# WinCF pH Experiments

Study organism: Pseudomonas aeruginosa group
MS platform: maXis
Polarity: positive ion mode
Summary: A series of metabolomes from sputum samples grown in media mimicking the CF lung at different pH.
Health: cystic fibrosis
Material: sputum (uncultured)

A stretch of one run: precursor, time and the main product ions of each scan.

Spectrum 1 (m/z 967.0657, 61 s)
924.0197(0.112)
923.0067(0.198)
922.0118(1.000)
876.2418(0.072)
866.8231(0.074)
789.2182(0.077)
745.1971(0.073)
484.0646(0.076)
472.6652(0.090)
57.9508(0.086)

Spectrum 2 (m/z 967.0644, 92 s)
923.0203(0.241)
922.2082(0.070)
922.0116(1.000)
816.8073(0.076)
745.0830(0.067)
701.2700(0.082)
653.2095(0.078)
457.1968(0.064)
257.1159(0.065)
147.0031(0.069)

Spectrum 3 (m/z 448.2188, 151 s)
331.1644(0.176)
324.1696(0.157)
250.1191(0.203)
244.1282(1.000)
227.1023(0.185)
203.0957(0.187)
155.0843(0.427)
147.0779(0.383)
127.0878(0.420)
101.0733(0.190)

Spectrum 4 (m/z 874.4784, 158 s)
874.4788(1.000)
856.4669(0.087)
721.4042(0.092)
720.4053(0.139)
632.3539(0.072)
631.3582(0.197)
478.2834(0.115)
477.2795(0.080)
252.1376(0.088)
155.0822(0.080)

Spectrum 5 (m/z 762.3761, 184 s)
762.3700(1.000)
760.3797(0.200)
689.3356(0.323)
658.6765(0.194)
633.8005(0.260)
457.7560(0.240)
389.1772(0.203)
332.1507(0.274)
155.0813(0.251)
147.0765(0.230)

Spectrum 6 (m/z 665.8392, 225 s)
504.2429(0.186)
403.1693(0.110)
330.1647(0.094)
280.1357(0.129)
279.1347(1.000)
267.1349(0.135)
265.1174(0.171)
230.1117(0.183)
226.1198(0.159)
136.0747(0.096)

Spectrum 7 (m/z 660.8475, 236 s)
473.2379(0.625)
472.2621(0.368)
459.2438(0.331)
458.2415(1.000)
430.2489(0.657)
424.2309(0.329)
423.7313(0.616)
376.1886(0.573)
375.2062(0.910)
279.1351(0.384)

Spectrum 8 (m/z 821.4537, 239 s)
821.4584(0.214)
818.9610(0.200)
609.3477(0.305)
505.2856(0.408)
504.2823(1.000)
408.2323(0.239)
407.2295(0.435)
310.1751(0.396)
279.1283(0.179)
126.0582(0.241)

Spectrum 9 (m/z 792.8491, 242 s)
700.3427(0.044)
620.2316(0.045)
585.2979(0.164)
568.2823(0.043)
559.2364(0.128)
263.1401(0.184)
230.1612(0.102)
229.1553(1.000)
212.1421(0.049)
166.0903(0.052)

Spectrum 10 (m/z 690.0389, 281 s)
634.8259(0.266)
569.3248(0.261)
439.2151(0.199)
342.2024(0.163)
305.8172(0.165)
227.1792(0.280)
217.1494(0.163)
216.1429(0.213)
215.1387(1.000)
187.1110(0.209)

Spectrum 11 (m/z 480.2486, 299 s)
460.7442(0.135)
430.2895(0.443)
413.2894(0.227)
412.2852(1.000)
388.1476(0.144)
337.2517(0.470)
319.2441(0.151)
279.2306(0.133)
261.1134(0.240)
213.1695(0.167)

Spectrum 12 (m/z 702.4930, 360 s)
671.3641(0.087)
584.0720(0.082)
386.7076(0.096)
349.2291(0.082)
333.1117(0.099)
289.2910(0.103)
288.2914(1.000)
184.0724(0.270)
135.1253(0.112)
95.0858(0.102)
